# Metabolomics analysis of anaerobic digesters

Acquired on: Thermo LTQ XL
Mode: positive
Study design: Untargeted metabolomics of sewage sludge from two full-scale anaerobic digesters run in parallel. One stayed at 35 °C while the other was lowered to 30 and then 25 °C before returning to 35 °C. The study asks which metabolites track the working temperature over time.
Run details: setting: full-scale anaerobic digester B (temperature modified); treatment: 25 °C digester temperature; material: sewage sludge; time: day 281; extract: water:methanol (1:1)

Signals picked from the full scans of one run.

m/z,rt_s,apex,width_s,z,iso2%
262.925,726,1.1e4,11,-,-
76.075,726,4.6e4,7,-,-
435.250,726,1.6e4,51,-,-
276.902,727,1.6e4,7,-,-
289.113,727,1.4e4,15,-,-
104.998,727,1.4e4,9,-,-
59.059,727,1.3e4,18,-,-
233.036,727,1.2e4,10,-,-
258.936,727,9.1e3,9,-,-
220.941,728,2.2e4,41,-,-
286.106,729,3.0e4,20,-,-
79.988,729,1.9e4,25,-,-
311.095,729,1.3e4,58,-,-
391.104,729,1.3e4,10,-,-
448.980,730,1.1e4,13,-,-
268.103,731,2.5e4,35,-,-
120.065,731,1.1e4,10,-,-
471.354,731,1.1e4,4,-,-
345.171,731,1.0e4,9,-,-
510.057,732,1.4e4,5,-,-
326.068,733,5.3e4,9,-,-
112.895,733,2.0e4,22,-,-
187.107,733,1.7e4,9,-,-
391.224,733,1.3e4,9,-,-
242.962,734,1.8e4,31,-,-
122.945,734,1.4e4,40,-,-
285.975,734,1.4e4,16,-,-
452.635,734,1.3e4,7,-,-
62.981,734,1.2e4,14,-,-
318.166,734,1.2e4,7,-,-
165.109,734,3.9e4,23,-,-
256.973,734,1.6e4,9,-,-
330.060,734,1.4e4,11,-,-
76.503,734,1.2e4,23,-,-
214.084,734,8.9e3,8,-,-
325.073,735,7.7e4,9,-,-
180.987,735,6.2e4,12,-,-
286.106,735,3.7e4,19,-,-
286.126,735,1.5e4,7,-,-
610.179,735,1.2e4,5,-,-
